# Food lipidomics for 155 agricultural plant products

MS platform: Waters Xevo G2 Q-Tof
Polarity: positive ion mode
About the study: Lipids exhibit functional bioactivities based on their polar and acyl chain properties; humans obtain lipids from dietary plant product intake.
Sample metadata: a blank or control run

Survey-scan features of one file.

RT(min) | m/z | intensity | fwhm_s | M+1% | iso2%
3.10 | 111.117 | 2.7e2 | 3 | - | -
3.10 | 113.134 | 1.5e2 | 4 | - | -
3.11 | 261.151 | 5.5e2 | 8 | - | -
3.11 | 798.585 | 5.1e2 | 4 | - | -
3.11 | 803.532 | 4.9e2 | 8 | - | -
3.11 | 422.332 | 4.8e2 | 5 | - | -
3.11 | 445.127 | 4.1e2 | 4 | - | -
3.11 | 182.986 | 3.2e2 | 4 | - | -
3.11 | 451.367 | 1.9e2 | 6 | - | -
3.11 | 283.174 | 1.4e2 | 3 | - | -
3.11 | 262.148 | 1.3e2 | 4 | - | -
3.12 | 437.341 | 3.6e2 | 5 | - | -
3.12 | 210.084 | 3.4e2 | 7 | - | -
3.12 | 451.355 | 2.9e2 | 4 | - | -
3.12 | 524.400 | 2.1e2 | 7 | - | -
3.12 | 479.359 | 1.7e2 | 5 | - | -
3.13 | 430.229 | 1.4e2 | 6 | - | -
3.14 | 338.349 | 2.4e2 | 6 | - | -
3.15 | 171.136 | 4.5e2 | 4 | - | -
3.15 | 301.241 | 2.0e2 | 5 | - | -
3.15 | 328.317 | 1.6e2 | 4 | - | -
3.16 | 414.275 | 3.1e2 | 4 | - | -
3.16 | 271.276 | 2.1e2 | 6 | - | -
3.18 | 265.147 | 1.4e2 | 4 | - | -
3.18 | 328.324 | 1.6e2 | 4 | - | -
3.18 | 338.332 | 1.4e2 | 6 | - | -
3.18 | 237.113 | 1.3e2 | 4 | - | -
3.19 | 280.156 | 3.7e2 | 2 | - | -
3.19 | 207.165 | 2.2e2 | 4 | - | -
3.19 | 172.958 | 1.5e2 | 3 | - | -
3.20 | 338.342 | 3.3e2 | 1 | - | -
3.20 | 464.335 | 1.9e2 | 4 | - | -
3.20 | 196.997 | 3.3e2 | 3 | - | -
3.20 | 261.145 | 1.4e2 | 1 | - | -
3.20 | 716.533 | 1.3e2 | 2 | - | -
3.20 | 279.100 | 2.0e2 | 3 | - | -
3.20 | 130.051 | 1.8e2 | 2 | - | -
3.21 | 710.480 | 3.4e2 | 2 | - | -
3.21 | 199.173 | 2.1e2 | 3 | - | -
3.22 | 429.231 | 2.0e2 | 3 | - | -
3.22 | 153.126 | 1.8e2 | 2 | - | -
3.22 | 144.980 | 1.8e2 | 3 | - | -
3.23 | 171.149 | 4.6e2 | 3 | - | -
3.23 | 188.200 | 2.4e2 | 2 | - | -
3.23 | 199.180 | 1.4e2 | 3 | - | -
3.23 | 436.339 | 1.8e2 | 2 | - | -
3.23 | 169.126 | 1.3e2 | 1 | - | -
3.24 | 199.169 | 4.0e2 | 2 | - | -
3.24 | 197.001 | 3.9e2 | 1 | - | -
3.24 | 449.332 | 2.4e2 | 2 | - | -
3.24 | 691.518 | 2.1e2 | 1 | - | -
3.24 | 405.305 | 1.8e2 | 2 | - | -
3.24 | 168.038 | 1.5e2 | 2 | - | -
3.24 | 251.132 | 3.4e2 | 2 | - | -
3.24 | 271.272 | 2.2e2 | 2 | - | -
3.24 | 226.190 | 2.2e2 | 3 | - | -
3.24 | 261.141 | 2.0e2 | 1 | - | -
3.25 | 169.132 | 1.8e2 | 1 | - | -
3.25 | 301.212 | 1.6e2 | 2 | - | -
3.25 | 690.512 | 1.5e2 | 3 | - | -
3.26 | 566.382 | 3.0e2 | 3 | - | -
3.26 | 328.320 | 2.4e2 | 1 | - | -
3.27 | 419.316 | 1.8e2 | 2 | - | -
3.27 | 422.329 | 1.3e2 | 4 | - | -
3.27 | 200.057 | 3.5e2 | 2 | - | -
3.27 | 400.426 | 3.4e2 | 1 | - | -
3.27 | 688.483 | 1.7e2 | 2 | - | -
3.28 | 405.303 | 3.0e2 | 1 | - | -
3.28 | 144.977 | 1.4e2 | 2 | - | -
3.28 | 279.097 | 1.2e2 | 1 | - | -
3.28 | 199.175 | 3.0e2 | 1 | - | -
3.28 | 217.109 | 1.6e2 | 3 | - | -
3.29 | 207.158 | 3.5e2 | 2 | - | -
3.29 | 690.524 | 1.6e2 | 1 | - | -
3.29 | 210.083 | 1.5e2 | 2 | - | -
3.29 | 171.147 | 5.4e2 | 1 | - | -
3.29 | 146.985 | 1.2e2 | 3 | - | -
3.30 | 144.984 | 2.4e2 | 2 | - | -
3.30 | 690.505 | 2.3e2 | 2 | - | -
3.30 | 139.053 | 2.2e2 | 2 | - | -
3.30 | 566.373 | 3.3e2 | 4 | - | -
3.31 | 227.202 | 3.6e2 | 2 | - | -
3.32 | 318.137 | 1.4e2 | 4 | - | -
3.33 | 360.324 | 5.3e2 | 5 | - | -
3.34 | 254.249 | 2.3e2 | 2 | - | -
3.34 | 207.174 | 1.3e2 | 5 | - | -
3.34 | 279.091 | 1.3e2 | 4 | - | -
3.35 | 200.062 | 2.1e2 | 5 | - | -
3.38 | 251.131 | 2.7e2 | 4 | - | -
3.38 | 422.336 | 1.5e2 | 5 | - | -
3.39 | 190.959 | 4.0e2 | 5 | - | -
3.39 | 417.304 | 1.7e2 | 4 | - | -
3.40 | 371.319 | 4.3e2 | 7 | - | -
3.40 | 413.259 | 3.4e2 | 7 | - | -
3.40 | 188.963 | 1.3e2 | 6 | - | -
3.42 | 170.131 | 5.2e2 | 12 | - | -
3.42 | 371.310 | 3.0e2 | 7 | - | -
3.42 | 566.385 | 2.5e2 | 8 | - | -
3.42 | 199.166 | 2.2e2 | 7 | - | -
3.42 | 714.486 | 2.2e2 | 7 | - | -
